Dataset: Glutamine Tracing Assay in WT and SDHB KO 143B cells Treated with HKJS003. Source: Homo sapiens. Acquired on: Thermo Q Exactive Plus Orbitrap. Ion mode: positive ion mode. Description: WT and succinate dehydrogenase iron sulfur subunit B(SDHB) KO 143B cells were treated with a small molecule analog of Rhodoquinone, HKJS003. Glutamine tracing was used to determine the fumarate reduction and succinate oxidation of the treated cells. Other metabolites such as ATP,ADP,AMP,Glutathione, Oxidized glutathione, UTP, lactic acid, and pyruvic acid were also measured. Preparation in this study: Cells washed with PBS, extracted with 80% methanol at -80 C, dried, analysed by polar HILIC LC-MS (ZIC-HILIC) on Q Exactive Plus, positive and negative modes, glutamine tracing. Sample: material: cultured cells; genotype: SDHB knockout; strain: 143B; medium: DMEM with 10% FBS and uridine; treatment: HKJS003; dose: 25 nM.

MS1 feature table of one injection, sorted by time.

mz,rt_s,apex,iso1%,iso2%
315.095,564,1.7e5,27,-
427.107,564,1.4e5,-,-
281.153,564,1.3e5,-,-
279.686,564,1.3e5,-,-
347.167,564,1.2e5,-,-
389.121,564,1.2e5,-,-
402.135,564,9.8e4,-,-
460.206,564,8.7e4,-,-
487.205,564,8.4e4,-,-
561.198,564,6.7e4,-,-
192.088,564,6.5e4,-,-
333.083,564,5.0e4,-,-
214.108,564,4.8e4,-,-
518.156,564,3.7e4,-,-
164.107,564,3.5e4,-,-
211.096,564,3.2e4,-,-
304.138,565,3.7e5,-,-
284.172,565,2.1e5,-,-
170.093,565,1.8e5,-,-
482.188,565,1.5e5,-,-
156.991,565,1.2e5,-,-
321.103,565,1.2e5,-,-
203.223,565,9.9e4,-,-
153.091,565,9.0e4,-,-
320.112,565,7.3e4,-,-
458.057,565,6.7e4,-,-
302.131,565,6.0e4,-,-
158.137,565,4.4e4,-,-
140.986,565,4.4e4,-,-
117.139,565,4.4e4,-,-
165.068,565,4.1e4,-,-
74.077,565,3.9e4,-,-
297.243,565,3.7e4,-,-
351.064,565,3.6e4,-,-
106.087,565,3.4e4,-,-
275.171,567,3.8e5,12,-
234.077,567,2.8e5,-,-
335.090,567,2.4e5,-,-
129.139,567,2.3e5,-,-
303.178,567,2.2e5,-,-
92.037,567,2.0e5,-,-
222.029,567,1.9e5,-,-
225.173,567,1.7e5,-,-
336.087,567,1.6e5,-,-
112.112,567,1.4e5,-,-
312.178,567,1.4e5,-,-
250.051,567,1.3e5,-,-
274.990,567,1.2e5,-,-
436.075,567,1.1e5,-,-
176.069,567,9.6e4,-,-
284.033,567,9.0e4,-,-
310.189,567,8.6e4,-,-
178.059,567,7.6e4,-,-
399.250,567,6.7e4,-,-
157.074,567,6.1e4,-,-
281.111,567,6.0e4,-,-
248.124,567,6.0e4,-,-
251.166,567,5.4e4,-,-
513.140,567,5.1e4,-,-
186.124,567,4.9e4,-,-
93.045,567,4.3e4,-,-
209.033,567,4.1e4,-,-
289.162,568,3.6e5,-,-
330.073,568,3.2e5,-,-
261.156,568,2.2e5,-,-
228.037,568,1.3e5,-,-
282.182,568,1.3e5,-,-
128.954,568,1.2e5,-,-
253.008,568,1.1e5,-,-
89.108,568,8.4e4,-,-
331.070,568,5.5e4,-,-
309.166,568,4.6e4,-,-
313.321,568,3.9e4,-,-
136.112,568,3.9e4,-,-
166.123,568,3.8e4,-,-
230.175,568,3.1e4,-,-
190.050,568,2.9e4,-,-
466.085,570,4.1e4,-,-
708.511,570,3.7e4,-,-
221.077,571,1.2e5,-,-
326.014,571,1.0e5,-,-
342.017,571,8.8e4,-,-
268.103,571,8.0e4,-,-
304.032,571,6.4e4,-,-
305.001,571,4.3e4,-,-
113.060,571,3.6e4,-,-
107.071,571,3.2e4,-,-
312.097,572,1.3e5,-,-
133.105,572,8.7e4,-,-
380.858,572,7.2e4,-,-
310.087,572,6.9e4,-,-
278.910,572,6.5e4,-,-
142.027,572,6.2e4,-,-
251.201,572,5.2e4,-,-
276.084,572,2.9e4,-,-
101.108,574,2.0e5,-,-
209.059,574,2.0e5,-,-
325.056,574,7.3e4,-,-
357.934,574,6.2e4,-,-
248.088,574,5.6e4,-,-
124.059,574,4.2e4,-,-
283.123,574,3.3e4,-,-
263.124,575,2.3e5,17,-
357.056,575,1.3e5,-,-
380.132,575,8.7e4,-,-
105.045,575,7.4e4,-,-
421.983,575,4.2e4,-,-
114.055,575,3.3e4,-,-
256.928,577,7.1e4,-,-
312.105,577,6.5e4,-,-
130.123,577,5.0e4,-,-
239.070,577,4.8e4,-,-
207.005,577,4.1e4,-,-
400.244,577,3.1e4,-,-
126.103,577,2.9e4,-,-
311.094,577,2.4e4,-,-
109.029,578,3.5e5,9,-
338.076,578,3.2e5,-,-
283.019,578,2.2e5,-,-
438.843,578,1.3e5,-,-
315.102,578,8.6e4,-,-
272.053,578,8.0e4,-,-
81.034,578,7.6e4,-,-
310.098,578,6.1e4,-,-
396.861,578,5.0e4,-,-
128.082,578,3.5e4,-,-
123.092,578,3.1e4,-,-
184.056,578,2.9e4,-,-
74.088,578,2.9e4,-,-
224.072,580,5.3e5,-,-
134.027,580,4.9e5,-,-
267.065,580,4.2e5,13,-
290.146,580,4.2e5,13,-
416.861,580,2.1e5,-,-
280.990,580,2.0e5,-,-
322.016,580,2.0e5,-,-
321.018,580,1.5e5,-,-
638.928,580,8.0e4,-,-
132.121,580,5.8e4,-,-
253.093,580,5.8e4,-,-
398.953,580,5.8e4,-,-
133.060,580,4.7e4,-,-
660.911,580,3.7e4,-,-
558.962,580,3.6e4,-,-
129.068,580,3.2e4,-,-
289.274,580,3.1e4,-,-
87.049,580,2.9e4,-,-
152.074,580,2.8e4,-,-
320.021,581,5.0e5,-,-
278.994,581,4.6e5,-,-
376.971,581,2.3e5,-,-
461.918,581,1.3e5,-,-
378.966,581,1.2e5,-,-
377.968,581,8.7e4,-,-
414.884,581,7.3e4,-,-
261.031,581,6.8e4,-,-
222.112,581,6.2e4,-,-
501.062,581,5.3e4,-,-
116.098,581,4.8e4,-,-
183.169,581,4.2e4,-,-
476.944,581,4.2e4,-,-
570.458,581,3.9e4,-,-
115.070,581,3.8e4,-,-
160.153,581,3.4e4,-,-
131.165,581,2.9e4,-,-
336.894,582,1.8e5,-,-
279.992,582,1.1e5,-,-
267.039,582,6.5e4,-,-
118.082,582,5.5e4,-,-
160.043,582,4.9e4,-,-
130.154,582,4.7e4,-,-
324.014,582,4.5e4,-,-
174.076,582,3.2e4,-,-
262.140,584,3.9e5,12,-
474.948,584,7.2e4,-,-
171.005,584,4.8e4,-,-
120.966,584,4.5e4,-,-
154.123,584,4.1e4,-,-
106.087,584,4.0e4,-,-
460.824,584,3.7e4,-,-
614.882,584,2.7e4,-,-
115.125,584,2.7e4,-,-
160.133,584,2.3e4,-,-
306.095,585,2.2e5,-,-
146.980,585,1.8e5,-,-
358.876,585,1.3e5,-,-
141.114,585,8.9e4,-,-
225.016,585,5.5e4,-,-
300.984,585,4.7e4,-,-
246.054,585,3.8e4,-,-
166.123,585,3.2e4,-,-
159.100,585,3.0e4,-,-
316.127,587,4.7e5,-,-
243.027,587,3.5e5,-,-
304.162,587,2.0e5,-,-
261.037,587,1.9e5,-,-
313.123,587,1.4e5,-,-
298.117,587,1.1e5,-,-
184.048,587,1.0e5,-,-
133.125,587,1.0e5,-,-
